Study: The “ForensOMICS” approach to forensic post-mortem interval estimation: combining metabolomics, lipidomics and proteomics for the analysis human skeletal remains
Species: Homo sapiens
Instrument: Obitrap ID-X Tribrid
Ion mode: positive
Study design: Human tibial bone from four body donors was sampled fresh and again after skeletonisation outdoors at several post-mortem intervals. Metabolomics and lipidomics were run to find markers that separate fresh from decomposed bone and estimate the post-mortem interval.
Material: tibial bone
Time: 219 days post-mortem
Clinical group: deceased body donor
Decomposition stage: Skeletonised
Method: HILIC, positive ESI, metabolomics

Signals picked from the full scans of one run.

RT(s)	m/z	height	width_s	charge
539	441.2965	3.7e4	6	-
539	703.3630	3.7e4	4	-
539	728.4978	3.6e4	2	-
539	350.1793	8.8e4	3	-
539	935.8009	5.4e4	7	-
539	893.7889	3.6e4	7	-
540	255.0967	5.9e4	4	-
541	608.8753	9.2e4	10	-
541	692.8327	7.5e4	9	-
541	757.8144	4.7e4	8	-
541	417.8788	1.3e5	4	-
541	553.8528	1.2e5	4	-
541	621.8400	1.1e5	4	-
541	349.8913	1.0e5	11	-
541	488.8714	8.5e4	7	-
541	828.8068	6.2e4	5	-
541	442.8688	5.0e4	3	-
541	694.8305	4.0e4	4	-
541	485.8659	3.8e4	3	-
541	308.8891	3.8e4	3	-
542	160.0963	1.5e5	4	-
543	218.9190	4.6e4	7	-
543	242.9247	3.7e4	7	-
544	158.0919	6.6e4	5	-
544	777.5421	6.1e4	26	1
544	141.0654	4.5e4	6	-
544	548.3916	4.4e4	18	-
545	421.8558	3.8e4	29	-
546	665.4174	5.4e4	32	-
546	535.9004	4.7e4	14	-
546	493.9840	4.5e4	8	-
546	389.2569	3.7e4	18	-
546	902.1248	3.6e4	17	-
547	126.0545	2.1e5	8	-
548	133.1331	1.8e5	7	-
548	791.5577	1.3e5	33	-
548	176.1276	1.0e5	5	-
548	778.0437	6.1e4	6	-
548	508.3244	5.1e4	15	-
548	797.9975	4.3e4	2	-
548	602.4416	4.2e4	2	-
548	116.1066	3.7e4	36	-
548	184.9850	9.8e4	3	-
548	306.8936	7.9e4	10	-
548	139.9875	6.0e4	3	-
548	143.9585	5.5e4	3	-
548	173.4621	5.5e4	5	-
548	186.9803	5.2e4	2	-
548	140.9952	4.3e4	4	-
548	414.3208	3.8e4	12	-
548	133.0855	3.7e4	34	-
549	273.1661	1.2e5	4	-
549	184.0938	1.1e5	3	-
549	160.0340	5.2e4	5	-
549	214.2522	4.7e4	37	-
549	296.0083	3.9e4	4	-
550	270.1552	7.4e4	4	-
550	174.1119	4.0e4	5	-
550	538.0092	4.0e4	11	-
550	426.1976	8.9e4	5	1
550	265.1263	5.4e4	4	-
550	243.1443	4.8e4	6	-
552	448.1795	4.3e4	5	-
552	704.5088	8.2e4	16	-
552	174.0496	5.1e4	4	-
552	343.1969	5.1e4	6	-
552	592.7523	3.8e4	9	-
553	126.0545	1.8e5	7	-
553	369.2129	4.3e4	5	-
553	607.4283	3.8e4	3	-
553	199.1273	3.7e4	11	-
557	340.1972	3.8e4	5	-
558	162.1120	2.6e5	5	1
558	187.1071	7.9e4	5	-
559	232.1648	6.2e4	4	-
559	196.1051	4.4e4	5	-
560	126.0545	2.0e5	2	-
560	493.6493	3.9e4	21	-
560	231.1696	7.6e4	5	-
560	497.2710	4.2e4	7	-
561	111.0913	9.0e4	64	-
561	244.1106	1.7e5	5	-
561	139.1225	1.1e5	22	-
561	213.1227	4.4e4	6	-
561	245.1488	3.9e4	6	-
562	277.1750	6.5e4	5	-
563	129.1018	1.9e5	6	1
563	265.1263	5.1e4	5	-
563	164.9200	4.4e4	31	-
564	243.1444	4.5e4	5	-
565	194.0894	1.2e5	4	-
565	158.0919	9.1e4	3	-
565	329.1810	6.0e4	4	-
565	302.1702	5.7e4	3	-
565	822.0697	4.0e4	4	-
565	609.3864	3.7e4	20	-
565	172.1075	6.4e4	5	-
566	127.0861	5.0e4	15	-
567	169.9853	4.1e4	3	-
568	362.9257	2.4e5	26	-
568	169.1694	9.8e4	23	-
568	904.6902	6.4e4	3	-
568	634.8744	6.3e4	22	-
568	488.8715	5.9e4	29	-
568	836.5863	5.4e4	2	-
568	624.8459	5.2e4	8	-
568	858.0994	4.9e4	5	-
568	572.4306	4.8e4	9	-
568	477.3088	4.5e4	6	-
568	141.1382	4.5e4	17	-
568	460.3108	4.3e4	17	-
568	533.3390	4.2e4	4	-
568	668.4802	4.2e4	31	-
568	592.4178	3.9e4	4	-
568	659.4795	2.6e5	4	2
568	637.4666	2.3e5	34	-
568	681.4923	2.3e5	30	2
568	703.5057	2.2e5	33	2
568	615.9552	1.5e5	14	-
568	748.0332	1.4e5	30	2
568	593.9420	1.4e5	4	2
568	645.4640	1.3e5	33	2
568	623.4508	1.2e5	9	2
568	770.0464	1.2e5	28	2
568	601.4378	1.1e5	35	2
568	792.0593	1.0e5	12	-
568	167.1537	9.7e4	25	-
568	689.9917	9.4e4	38	-
568	712.0047	9.3e4	4	2
568	527.9031	8.0e4	12	-
568	813.5712	7.7e4	8	-
568	372.2588	7.5e4	31	-
568	734.0178	7.5e4	33	2
568	284.2059	6.4e4	31	-
568	702.8617	6.4e4	20	-
568	557.9134	6.3e4	14	-
568	948.7161	6.2e4	5	-
568	835.5830	5.9e4	4	-
568	197.6275	4.6e4	10	-
568	708.5095	4.5e4	4	-
568	684.5601	4.3e4	3	-
568	533.7161	3.7e4	6	3
569	770.8485	4.4e4	10	-
569	756.5319	4.1e4	6	-
569	879.6098	3.7e4	8	2
569	430.9130	2.5e5	27	1
569	566.8871	1.2e5	23	-
569	420.8844	7.3e4	26	-
570	498.9002	1.5e5	25	-
571	173.4624	8.6e4	6	-
571	563.4017	7.3e4	6	-
571	336.1632	7.1e4	2	-
571	508.6583	5.0e4	2	-
571	335.1680	4.4e4	4	-
571	356.2033	3.6e4	6	-
572	143.5641	2.5e5	4	-
572	142.6002	2.4e5	4	-
572	814.0729	1.1e5	4	-
572	511.3259	4.2e4	3	-
572	255.0320	5.4e4	4	-
573	126.0545	2.7e5	13	-
573	323.0193	2.1e5	4	-
573	101.0705	1.6e5	4	-
573	143.5674	1.4e5	4	-
573	142.5969	1.2e5	4	-
573	356.9087	9.6e4	27	-
573	756.0313	7.5e4	5	-
573	526.9816	6.6e4	3	-
573	125.0705	5.6e4	4	-
573	690.4912	5.5e4	4	-
573	513.8875	5.4e4	9	-
573	280.0958	5.2e4	19	-
573	594.9689	4.4e4	3	-
573	294.9380	1.5e5	14	-
573	125.9858	1.4e5	47	-
573	173.4597	1.2e5	6	-
573	352.8968	8.8e4	10	-
573	201.2400	5.0e4	39	-
573	294.2013	4.6e4	5	-
573	103.9551	4.1e4	4	-
573	353.8683	3.9e4	4	-
573	198.1194	3.7e4	7	-
574	458.9949	5.6e4	4	-
574	130.0493	1.8e5	5	-
574	146.0442	7.8e4	5	-
574	274.1041	6.0e4	5	-
574	567.3605	4.9e4	8	-
574	687.9319	3.7e4	24	-
576	556.8579	6.1e4	18	-
576	624.8460	5.5e4	7	-
576	705.0110	3.9e4	2	-
576	770.8485	3.8e4	5	-
577	265.1263	1.2e5	4	-
578	161.1643	8.8e4	5	-
578	424.8962	7.0e4	42	-
578	770.5481	6.4e4	8	-
578	492.8831	5.1e4	47	-
579	162.1119	7.9e4	4	-
583	356.1921	5.4e4	4	-
583	252.0769	1.0e5	4	-
